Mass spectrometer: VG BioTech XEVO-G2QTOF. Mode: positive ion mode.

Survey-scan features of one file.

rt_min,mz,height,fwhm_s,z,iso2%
3.94,285.038,4.8e1,4,-,-
4.19,287.054,3.0e3,6,-,-
4.19,121.029,2.0e2,6,-,-
4.20,153.020,1.5e2,4,-,-
4.33,608.275,1.9e2,5,-,-
4.52,122.022,3.1e1,9,-,-
4.55,438.196,1.3e3,3,-,-
4.55,125.095,3.2e2,7,-,-
4.56,143.082,2.4e1,9,-,-
4.57,606.274,4.7e3,3,1,-
4.57,589.270,1.0e2,5,-,-
4.60,169.085,1.2e3,6,1,75
4.60,265.158,1.0e3,5,-,-
4.60,283.169,9.6e2,5,-,-
4.60,173.096,4.6e2,6,-,-
4.60,123.083,2.7e2,6,-,-
4.60,433.237,2.1e2,5,-,-
4.60,211.111,1.5e2,6,-,-
4.60,209.097,5.9e1,7,-,-
4.60,251.144,3.8e1,6,-,-
4.64,590.278,5.4e3,5,1,-
4.64,404.184,4.1e2,6,-,-
4.65,122.028,8.5e1,10,-,-
4.71,157.101,7.0e1,6,-,-
4.87,107.086,1.5e2,6,-,-
4.87,109.063,1.2e2,6,-,-
4.90,135.116,4.7e2,4,-,-
4.90,109.101,3.8e2,4,-,-
4.90,175.147,3.4e2,4,-,-
4.90,119.086,1.6e2,8,-,-
4.90,123.074,1.0e2,4,-,-
4.91,133.102,1.8e2,7,-,-
4.97,438.196,1.9e3,4,-,-
4.97,608.291,2.3e2,9,-,-
5.20,591.278,9.3e1,9,-,-
5.21,593.266,3.8e1,7,-,-
5.23,590.280,1.7e3,5,-,-
5.23,122.027,9.8e2,3,-,-
5.23,283.167,3.1e2,5,-,-
5.23,592.289,1.8e2,5,-,-
5.37,487.252,6.7e1,8,-,-
5.41,170.088,2.2e2,5,-,-
5.41,529.184,6.2e1,11,-,-
5.42,583.222,8.3e2,12,-,-
5.42,431.231,1.3e2,5,-,-
5.42,299.168,1.2e2,5,-,-
5.43,123.081,2.4e2,13,-,-
5.43,125.093,1.7e2,6,-,-
5.43,565.216,1.4e2,9,-,-
5.43,281.150,8.5e1,11,-,-
5.45,450.223,9.1e1,7,-,-
5.46,169.085,1.5e3,12,-,-
5.46,584.221,3.5e2,9,-,-
5.46,467.248,3.4e2,6,1,-
5.46,486.267,2.0e2,5,-,-
5.46,467.229,1.6e2,7,-,-
5.48,503.263,1.5e3,7,1,-
5.48,317.171,1.8e2,5,-,-
5.48,547.189,1.1e2,9,-,-
5.49,125.058,1.4e2,11,-,-
5.49,397.128,7.6e1,6,-,-
5.53,153.092,6.5e1,10,-,-
5.54,486.251,1.4e2,7,-,-
5.54,123.077,1.2e2,8,-,-
5.54,504.256,9.7e1,11,-,-
5.54,547.211,4.6e1,9,-,-
5.55,299.164,1.3e2,8,-,-
5.55,585.222,1.1e2,10,-,-
5.57,584.229,2.6e2,9,-,-
5.58,431.216,5.4e1,9,-,-
5.71,255.209,4.0e2,4,-,-
5.71,143.071,2.1e2,2,-,-
5.71,133.099,1.3e2,3,-,-
5.71,145.102,1.0e2,7,-,-
5.73,423.290,1.6e3,5,-,-
5.73,253.194,5.9e2,5,1,-
5.73,424.302,1.6e2,4,-,-
5.73,425.306,1.3e2,5,-,-
5.73,405.275,1.3e2,4,-,-
5.73,157.094,1.2e2,6,-,-
5.73,159.117,9.6e1,6,-,-
5.73,211.151,2.7e1,6,-,-
5.75,251.187,7.0e1,6,-,-
5.86,125.095,1.0e2,6,-,-
6.04,169.084,3.8e2,5,-,-
6.26,435.249,1.2e2,2,-,-
6.26,169.088,1.6e2,5,-,-
6.67,293.187,2.5e1,5,-,-
6.71,424.300,1.3e2,4,-,-
6.71,169.086,1.2e2,3,-,-
6.74,405.275,5.2e1,4,-,-
6.74,253.192,3.8e1,3,-,-
6.80,431.216,3.6e1,3,-,-
6.89,169.082,6.0e2,6,-,-
6.89,451.243,1.4e2,5,-,-
6.89,281.150,7.6e1,5,-,-
6.90,469.258,1.7e3,5,-,-
6.90,283.170,6.0e2,5,-,-
6.90,125.096,9.1e1,4,-,-
6.90,107.081,3.0e1,5,-,-
6.91,125.056,6.2e1,5,-,-
6.93,433.233,2.4e2,8,-,-
7.09,267.171,8.8e1,4,-,-
7.67,435.255,8.9e1,7,-,-
7.97,453.272,2.1e2,9,-,-
9.18,353.269,1.4e2,4,-,-
10.04,658.231,1.1e2,3,-,-
10.81,607.259,6.9e2,4,-,-
11.05,609.272,2.7e3,7,-,-
11.14,611.277,1.7e2,7,-,-
11.27,93.071,1.4e2,7,-,-
11.41,608.295,1.8e4,3,1,5
11.41,461.232,1.2e3,3,-,-
11.41,431.183,1.1e2,5,-,-
11.54,124.113,1.5e2,4,-,-
12.05,108.903,6.4e1,11,-,-
12.09,149.931,2.0e2,5,-,-
12.16,149.930,1.9e2,11,-,-
12.21,147.930,1.9e2,2,-,-
12.44,108.902,7.5e1,5,-,-
12.64,147.930,2.1e2,6,-,-
12.64,106.902,4.2e1,7,-,-
12.77,143.960,7.0e1,7,-,-
13.43,141.961,8.3e1,6,-,-
13.68,141.959,9.5e1,6,-,-
13.68,97.965,7.9e1,2,-,-
13.71,141.956,1.3e2,3,-,-
13.72,141.962,5.5e1,3,-,-
13.79,97.968,1.9e2,5,-,-
13.79,100.931,4.2e1,6,-,-
13.82,141.955,1.4e2,4,-,-
13.85,97.972,1.3e2,3,-,-
14.02,141.960,1.1e2,3,-,-
14.12,97.965,3.8e1,2,-,-
14.20,141.959,9.1e1,1,-,-
14.21,141.954,3.9e1,5,-,-
14.40,97.967,1.2e2,4,-,-
14.55,97.964,9.6e1,3,-,-
14.55,141.956,5.8e1,4,-,-
14.66,97.968,1.0e2,2,-,-
14.73,97.968,1.2e2,5,-,-
14.81,97.968,1.2e2,6,-,-
14.90,97.971,7.5e1,3,-,-
